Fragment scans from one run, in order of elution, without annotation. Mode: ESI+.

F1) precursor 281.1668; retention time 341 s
++++, > 60 %: 281.168. +++, 25–60 %: 174.091, 203.112. ++, 5–25 %: 85.016, 109.101, 109.138, 113.061, 122.061, 126.063, 133.060, 133.099, 133.124, 135.117, 149.022, 153.095, 157.100, 198.065, 211.074, 217.156, 223.129, 231.092, 231.117, 232.126, 245.100, 249.101, 260.146, 263.204, 264.213.

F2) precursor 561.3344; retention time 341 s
++++, > 60 %: 561.340. ++, 5–25 %: 83.068, 145.088, 205.197, 217.033, 219.142, 238.139, 249.123, 251.170, 309.205, 313.094, 343.175, 345.207, 353.242, 357.270, 371.229, 405.181, 410.196, 438.498, 441.306, 455.304, 463.293, 525.342, 541.334, 547.290, 556.159, 559.320, 559.377.

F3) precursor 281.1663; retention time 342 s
++++, > 60 %: 281.170. +++, 25–60 %: 174.088, 203.116. ++, 5–25 %: 97.103, 129.074, 130.026, 133.055, 145.055, 147.081, 147.120, 163.110, 165.161, 171.111, 174.056, 184.102, 185.036, 185.101, 204.122, 211.074, 213.087, 223.083, 228.159, 231.105, 232.132, 245.222, 247.082, 260.146, 261.230.

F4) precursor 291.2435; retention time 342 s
++++, > 60 %: 291.241. +++, 25–60 %: 100.080, 119.085, 147.115, 149.131, 175.158, 183.171, 189.157, 231.208, 232.215. ++, 5–25 %: 85.098, 87.058, 89.056, 98.100, 107.088, 121.100, 135.112, 151.092, 161.139, 184.072, 185.193, 191.181, 197.189, 207.021, 231.174, 248.215, 255.229, 257.206.

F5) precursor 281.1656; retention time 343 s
++++, > 60 %: 281.168. +++, 25–60 %: 203.110, 211.072. ++, 5–25 %: 93.070, 95.049, 109.101, 113.061, 130.031, 131.085, 134.068, 154.075, 158.108, 174.085, 184.170, 197.065, 199.064, 210.069, 212.080, 234.102, 239.111, 240.082, 247.081, 260.150, 263.107, 263.197, 265.188, 265.217, 267.108.

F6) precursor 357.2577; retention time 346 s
++++, > 60 %: 357.259. ++, 5–25 %: 101.027, 121.104, 161.140, 163.082, 171.147, 172.973, 190.158, 200.068, 203.151, 217.143, 218.143, 224.155, 236.243, 246.224, 249.202, 264.235, 274.062, 277.213, 282.313, 283.227, 288.124, 290.231, 293.698, 325.192, 339.158, 339.252, 341.219.

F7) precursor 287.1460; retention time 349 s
++++, > 60 %: 113.059. +++, 25–60 %: 271.228. ++, 5–25 %: 95.084, 111.138, 114.050, 126.101, 127.076, 136.121, 153.090, 163.077, 164.083, 165.133, 167.025, 183.136, 217.198, 223.211, 235.179, 235.204, 241.095, 243.094, 257.133, 269.205, 270.209, 271.254.

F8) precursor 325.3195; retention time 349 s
++++, > 60 %: 325.321. ++, 5–25 %: 117.054, 119.081, 136.998, 153.073, 169.064, 171.074, 195.131, 215.024, 217.189, 226.178, 227.132, 228.096, 233.034, 250.042, 251.047, 261.044, 267.222, 268.138, 278.156, 281.294, 289.136, 296.292, 307.261, 308.266, 323.185, 323.195.

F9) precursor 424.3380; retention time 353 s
++++, > 60 %: 424.343. ++, 5–25 %: 95.080, 117.090, 139.116, 144.104, 157.048, 164.972, 189.138, 222.976, 243.150, 247.100, 255.157, 258.998, 311.215, 320.288, 351.124, 352.116, 369.143, 381.276, 387.187, 387.234, 388.147, 389.266, 395.178, 405.125, 405.158, 406.164, 422.332.

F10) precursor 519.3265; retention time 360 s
++++, > 60 %: 519.328. ++, 5–25 %: 93.072, 95.084, 97.105, 123.111, 133.087, 141.091, 157.098, 184.073, 184.140, 187.130, 213.128, 243.116, 245.119, 261.169, 275.201, 295.124, 312.692, 330.215, 337.207, 337.251, 340.124, 361.177, 363.254, 387.261, 389.168, 400.163, 405.226.

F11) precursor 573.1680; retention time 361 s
++++, > 60 %: 573.174. ++, 5–25 %: 123.038, 123.082, 149.058, 183.104, 185.093, 189.138, 209.156, 231.120, 235.128, 242.297, 243.128, 258.191, 264.242, 272.167, 299.209, 310.204, 311.257, 328.109, 356.093, 365.154, 366.133, 369.207, 431.285, 494.250, 528.027, 557.363, 571.356.

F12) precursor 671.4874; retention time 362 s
++++, > 60 %: 131.107, 189.147, 669.417. ++, 5–25 %: 102.954, 115.080, 117.090, 132.113, 157.053, 163.113, 171.064, 173.151, 175.129, 202.082, 207.159, 212.098, 233.172, 247.192, 257.120, 290.194, 327.261, 357.139, 377.229, 449.334, 551.333, 637.422, 653.363, 669.350, 671.486.

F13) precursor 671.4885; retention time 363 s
++++, > 60 %: 131.105, 669.417. +++, 25–60 %: 133.090, 189.149, 190.153, 207.158, 247.193, 327.249, 671.486. ++, 5–25 %: 105.035, 117.091, 125.097, 132.111, 166.125, 175.132, 175.152, 245.210, 266.149, 267.157, 329.325, 365.140, 409.224, 463.143, 644.363, 654.360, 667.899, 669.052, 669.317.

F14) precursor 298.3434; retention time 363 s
++++, > 60 %: 298.345. ++, 5–25 %: 113.099, 123.115, 135.121, 137.126, 158.188, 179.140, 181.113, 184.073, 189.168, 195.131, 221.222, 251.196, 279.220, 281.233, 283.229. +, ≤ 5 %: 111.117, 171.100, 182.122, 186.222, 187.231, 191.175, 220.104, 221.101, 227.048, 228.873, 233.189, 270.042.

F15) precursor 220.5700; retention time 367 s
++++, > 60 %: 105.034. +++, 25–60 %: 209.065. ++, 5–25 %: 98.972, 147.115, 163.074, 163.110, 197.010, 210.988, 215.022.

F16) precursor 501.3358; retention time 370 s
++++, > 60 %: 501.339. ++, 5–25 %: 90.063, 113.055, 113.131, 115.110, 157.085, 159.119, 174.154, 175.148, 177.163, 184.146, 198.116, 226.155, 227.141, 233.066, 311.264, 321.269, 355.687, 365.135, 366.140, 369.198, 383.274, 387.152, 387.297, 467.341, 483.225, 499.270, 499.331.

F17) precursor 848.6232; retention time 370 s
++++, > 60 %: 848.629. +++, 25–60 %: 102.089, 175.136, 213.111, 225.134, 233.174, 235.142, 271.182, 291.213, 307.198, 365.230, 366.151, 407.293, 479.228, 503.287, 507.322, 553.322, 657.395, 677.392, 678.357, 722.428, 735.110, 764.881, 774.295, 813.486, 845.480, 846.016, 846.504.

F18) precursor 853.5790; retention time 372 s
++++, > 60 %: 853.586. ++, 5–25 %: 87.044, 89.060, 99.077, 105.035, 133.083, 150.099, 199.109, 212.138, 233.068, 243.103, 247.210, 308.180, 322.201, 372.247, 378.192, 381.238, 397.276, 489.281, 507.325, 528.310, 537.337, 609.315, 763.433, 829.433, 850.479, 850.618, 851.461.

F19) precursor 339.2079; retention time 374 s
++++, > 60 %: 339.213. +++, 25–60 %: 203.111, 232.135. ++, 5–25 %: 117.053, 123.115, 143.059, 163.143, 168.109, 173.043, 173.085, 174.090, 189.036, 194.119, 209.071, 222.114, 231.095, 245.203, 249.095, 249.214, 250.101, 253.077, 287.178, 291.137, 296.291, 307.143, 318.181, 337.067, 337.100.

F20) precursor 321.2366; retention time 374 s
++++, > 60 %: 321.238. +++, 25–60 %: 109.103, 117.088, 157.122, 319.221. ++, 5–25 %: 125.116, 133.085, 175.131, 223.115, 226.259, 233.164, 245.172, 259.244, 277.220, 292.225, 303.193, 303.224, 305.253.

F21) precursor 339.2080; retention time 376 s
++++, > 60 %: 339.210. ++, 5–25 %: 117.053, 121.064, 174.091, 175.185, 194.171, 202.110, 205.107, 209.065, 213.081, 219.212, 223.121, 231.086, 232.129, 232.148, 249.100, 261.126, 263.109, 273.139, 290.139, 290.169, 291.164, 303.148, 303.231, 307.143, 321.161, 329.171, 337.099.

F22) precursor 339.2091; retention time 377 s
++++, > 60 %: 339.209. +++, 25–60 %: 191.052, 203.106, 289.129. ++, 5–25 %: 106.944, 127.111, 137.084, 147.920, 148.968, 173.012, 174.082, 179.137, 227.080, 231.091, 232.132, 249.111, 257.126, 263.129, 288.121, 290.142, 291.144, 307.110, 307.138, 308.140, 319.229, 324.252, 327.138, 333.141.

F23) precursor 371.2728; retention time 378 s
++++, > 60 %: 371.275. ++, 5–25 %: 85.062, 116.030, 117.090, 137.061, 175.130, 184.170, 209.193, 225.179, 231.208, 253.175, 268.262, 277.210, 302.113, 319.241, 354.291, 369.114. +, ≤ 5 %: 147.117, 151.113, 197.122, 216.183, 245.079, 264.271, 309.208, 319.294, 355.311, 366.673, 369.240.

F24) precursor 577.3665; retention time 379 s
++++, > 60 %: 577.373. ++, 5–25 %: 127.114, 151.113, 157.190, 165.087, 167.107, 193.121, 204.063, 207.115, 212.150, 227.108, 227.133, 237.129, 279.226, 317.138, 343.149, 349.126, 352.157, 357.168, 358.230, 363.257, 364.248, 461.276, 541.324, 560.403, 566.876, 574.327, 575.378.

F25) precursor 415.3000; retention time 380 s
++++, > 60 %: 415.301. ++, 5–25 %: 83.051, 85.034, 109.105, 121.067, 144.109, 183.012, 199.149, 205.151, 217.265, 231.178, 263.075, 273.190, 280.272, 286.097, 297.194, 298.194, 367.204, 396.244, 412.462, 413.207, 413.279. +, ≤ 5 %: 184.998, 273.282, 335.016, 379.087.

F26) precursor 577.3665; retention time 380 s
++++, > 60 %: 577.367. +++, 25–60 %: 575.288. ++, 5–25 %: 101.101, 127.150, 172.110, 197.158, 207.018, 208.054, 210.118, 227.133, 235.128, 241.225, 288.189, 298.159, 327.193, 371.235, 372.251, 379.735, 408.278, 453.279, 467.314, 511.870, 524.308, 541.371, 545.224, 562.272, 575.368, 575.415.

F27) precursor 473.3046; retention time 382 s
++++, > 60 %: 113.137, 125.092, 145.086, 160.132, 178.070, 188.131, 193.083, 230.146, 243.160, 255.061, 333.188, 337.246, 369.252, 383.195, 408.213, 427.297, 439.303, 461.250, 471.299. +++, 25–60 %: 91.076, 107.082, 133.086, 173.156, 188.172, 211.121, 268.222, 453.206, 471.351.

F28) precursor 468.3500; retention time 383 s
++++, > 60 %: 115.112. +++, 25–60 %: 86.969, 87.040, 97.061, 99.113, 117.086, 133.085, 137.094, 173.151, 173.177, 279.176, 279.206, 293.227, 307.194, 319.183, 353.399, 355.224, 387.273, 409.175, 411.240, 432.343, 439.148, 441.334, 451.364, 452.316, 462.152, 466.351, 466.810.

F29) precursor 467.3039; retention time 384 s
++++, > 60 %: 467.308. +++, 25–60 %: 117.088, 385.283. ++, 5–25 %: 82.034, 115.105, 118.094, 163.112, 163.148, 165.092, 175.130, 180.114, 185.133, 205.034, 209.959, 221.192, 233.085, 233.170, 239.153, 279.166, 287.199, 361.058, 365.153, 386.287, 389.258, 451.356, 456.314, 456.804, 464.298.

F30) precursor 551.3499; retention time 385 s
++++, > 60 %: 551.354. +++, 25–60 %: 473.347. ++, 5–25 %: 113.095, 122.070, 133.085, 145.093, 159.111, 193.077, 199.089, 213.125, 215.142, 229.035, 233.125, 248.159, 275.115, 305.177, 369.202, 399.720, 400.660, 426.225, 453.372, 458.176, 461.764, 466.260, 468.390, 506.383, 517.163, 535.281.

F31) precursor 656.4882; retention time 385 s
++++, > 60 %: 561.396. +++, 25–60 %: 157.122, 319.216. ++, 5–25 %: 87.047, 91.048, 123.078, 133.087, 177.112, 189.047, 211.144, 215.159, 229.168, 261.146, 261.188, 287.182, 307.275, 328.209, 347.164, 371.245, 419.757, 500.284, 562.397, 577.359, 639.816, 653.433, 654.359, 654.447, 656.490.

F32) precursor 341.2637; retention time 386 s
++++, > 60 %: 341.265. +++, 25–60 %: 105.030, 163.074, 283.180. ++, 5–25 %: 117.056, 147.115, 159.116, 165.161, 177.088, 196.128, 213.186, 240.236, 241.178, 251.136, 257.059, 263.197, 265.240, 265.262, 267.160, 279.233, 303.180, 303.228, 305.264, 310.207, 321.261, 322.329, 339.107, 339.206.

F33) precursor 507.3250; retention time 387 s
++++, > 60 %: 507.331. ++, 5–25 %: 83.048, 89.064, 107.068, 125.099, 127.107, 147.086, 163.115, 215.183, 223.167, 229.199, 322.144, 366.270, 368.278, 417.753, 429.313, 430.321, 459.227, 473.331, 489.317, 505.254, 505.309, 505.340. +, ≤ 5 %: 143.102, 175.107, 291.145, 349.264, 435.186.

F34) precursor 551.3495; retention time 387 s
++++, > 60 %: 551.357. ++, 5–25 %: 90.067, 99.118, 115.106, 131.071, 133.088, 159.104, 168.108, 173.151, 177.112, 179.119, 186.086, 217.081, 243.119, 251.130, 261.256, 277.088, 289.154, 321.141, 324.178, 376.254, 451.363, 473.345, 474.693, 491.372, 548.369, 549.335, 549.373.

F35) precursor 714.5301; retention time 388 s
++++, > 60 %: 714.536. +++, 25–60 %: 157.123. ++, 5–25 %: 99.081, 117.089, 139.114, 149.059, 158.124, 159.134, 175.128, 183.100, 215.165, 227.126, 233.173, 251.187, 252.204, 259.181, 273.209, 309.233, 319.199, 331.245, 341.209, 349.182, 377.209, 389.110, 541.348, 677.443, 697.496, 699.521.

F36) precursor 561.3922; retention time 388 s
++++, > 60 %: 559.381, 561.397. ++, 5–25 %: 111.115, 195.134, 227.126, 263.249, 267.158, 271.264, 295.059, 301.937, 303.111, 306.163, 319.202, 341.209, 367.258, 387.218, 402.173, 414.227, 447.270, 469.336, 505.322, 508.330, 523.356, 539.973, 541.362, 559.219, 559.265, 559.485.

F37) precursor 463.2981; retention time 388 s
++++, > 60 %: 85.100, 99.043, 107.049, 109.101, 124.094, 137.099, 149.095, 155.108, 157.106, 175.027, 183.099, 189.113, 191.104, 217.107, 222.145, 249.070, 259.075, 263.110, 271.146, 321.387, 330.132, 373.713, 385.295, 391.205, 409.112, 425.785, 461.151, 461.358.

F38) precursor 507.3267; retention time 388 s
++++, > 60 %: 507.329. ++, 5–25 %: 85.111, 89.060, 91.075, 99.049, 117.090, 133.086, 145.103, 161.099, 177.092, 177.112, 177.171, 185.125, 191.088, 221.139, 229.199, 237.147, 243.120, 247.210, 262.707, 267.186, 357.214, 395.254, 417.236, 421.227, 434.293, 490.300, 501.337.

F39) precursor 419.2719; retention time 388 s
++++, > 60 %: 419.277. ++, 5–25 %: 89.059, 113.023, 113.093, 121.098, 131.083, 141.016, 147.118, 162.107, 163.075, 164.078, 180.179, 193.122, 215.025, 218.209, 222.959, 225.078, 239.148, 253.049, 267.168, 290.177, 301.255, 341.205, 381.339, 397.693, 401.173, 404.165, 417.212.

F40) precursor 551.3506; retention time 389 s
++++, > 60 %: 551.358. +++, 25–60 %: 125.097, 166.092, 451.375, 473.351, 549.373. ++, 5–25 %: 89.063, 93.070, 132.092, 133.083, 153.093, 161.094, 177.120, 274.122, 284.140, 287.149, 289.201, 340.242, 371.220, 382.258, 407.309, 446.315, 474.341, 475.339, 515.293, 545.355, 549.295, 549.334.

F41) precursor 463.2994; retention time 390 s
++++, > 60 %: 463.305. ++, 5–25 %: 85.101, 89.060, 107.086, 113.135, 119.029, 123.115, 127.147, 131.071, 133.086, 135.108, 144.078, 153.088, 163.143, 193.113, 257.255, 262.226, 276.160, 282.176, 299.168, 301.278, 333.194, 354.220, 371.026, 385.332, 443.274, 445.150, 457.301.

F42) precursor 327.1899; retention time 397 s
++++, > 60 %: 209.031, 219.210, 237.219. +++, 25–60 %: 97.105, 107.090, 109.104, 115.114, 121.097, 135.117, 136.959, 137.133, 139.109, 169.123, 204.020, 207.024, 221.187, 237.046, 248.052, 249.063, 251.058, 261.133, 262.071, 289.048, 305.101, 307.102, 311.204, 311.242, 319.134.

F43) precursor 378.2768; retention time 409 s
++++, > 60 %: 117.091, 175.132. +++, 25–60 %: 99.080, 195.120. ++, 5–25 %: 85.102, 89.047, 99.097, 107.088, 115.080, 116.077, 133.083, 157.117, 173.106, 183.210, 193.188, 196.122, 215.188, 219.183, 227.047, 227.074, 233.178, 234.175, 247.078, 251.176, 268.157, 291.212, 360.994, 367.279.

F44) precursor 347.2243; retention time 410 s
++++, > 60 %: 347.225. ++, 5–25 %: 85.098, 113.055, 114.071, 145.074, 151.017, 173.156, 174.088, 191.057, 191.181, 203.114, 205.028, 205.074, 229.075, 231.083, 231.132, 232.132, 249.105, 250.133, 267.112, 271.120, 289.122, 307.140, 308.140, 318.206, 329.169, 331.255, 337.144.

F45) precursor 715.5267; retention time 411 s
++++, > 60 %: 173.153, 655.500. +++, 25–60 %: 115.112, 231.196, 656.503. ++, 5–25 %: 101.096, 116.116, 117.090, 174.157, 175.132, 175.157, 191.162, 232.196, 233.173, 249.206, 250.213, 289.236, 290.240, 291.215, 307.251, 407.293, 713.558. +, ≤ 5 %: 305.233, 349.250, 367.276, 425.314, 463.371, 657.501.

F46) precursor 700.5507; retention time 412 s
++++, > 60 %: 700.561. ++, 5–25 %: 97.099, 115.114, 117.090, 135.077, 158.106, 161.117, 173.156, 175.159, 189.133, 227.228, 231.197, 233.179, 251.215, 307.080, 376.258, 380.247, 417.289, 465.371, 540.297, 541.029, 562.622, 566.346, 619.433, 620.453, 637.346, 655.421, 682.419.

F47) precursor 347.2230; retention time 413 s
++++, > 60 %: 232.133, 307.141. +++, 25–60 %: 93.072, 145.067, 157.081, 163.144, 174.092, 187.060, 189.163, 191.063, 192.058, 203.114, 204.112, 205.112, 205.152, 231.091, 249.106, 250.100, 261.147, 267.090, 275.149, 288.089, 289.151, 289.222, 318.211, 319.214, 321.156, 345.164.

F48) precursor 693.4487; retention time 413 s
++++, > 60 %: 693.457. ++, 5–25 %: 93.074, 125.059, 165.093, 207.012, 347.234, 357.721, 597.316, 597.463, 598.473, 614.460. +, ≤ 5 %: 115.114, 131.072, 175.070, 189.111, 191.022, 192.998, 223.164, 310.215, 338.951, 347.729, 355.208, 427.181, 448.262, 588.411, 598.302, 672.898, 679.464.

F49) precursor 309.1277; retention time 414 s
++++, > 60 %: 309.130. ++, 5–25 %: 153.093, 205.001, 240.027. +, ≤ 5 %: 235.168, 236.860, 271.889, 291.227, 293.188, 293.734, 294.109, 307.227.

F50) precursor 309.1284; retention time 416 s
++++, > 60 %: 309.130. ++, 5–25 %: 143.104, 179.140, 193.169. +, ≤ 5 %: 99.079, 161.016, 175.143, 189.135, 213.044, 218.871, 241.104, 262.222, 289.360, 291.032, 293.177, 293.214, 307.226.

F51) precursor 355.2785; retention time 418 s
++++, > 60 %: 355.280. ++, 5–25 %: 95.067, 99.063, 103.038, 105.031, 106.077, 111.111, 112.079, 119.087, 159.091, 179.185, 185.128, 189.162, 191.002, 233.146, 240.245, 246.227, 263.204, 263.236, 267.052, 295.147, 331.305, 336.241, 338.267, 353.167, 353.212, 353.278. +, ≤ 5 %: 261.214.

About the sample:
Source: Homo sapiens
Instrument: maXis
Clinical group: healthy
Method: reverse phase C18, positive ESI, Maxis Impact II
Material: skin swab, armpit
Time: Week 3
Data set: Lululemon clothes study
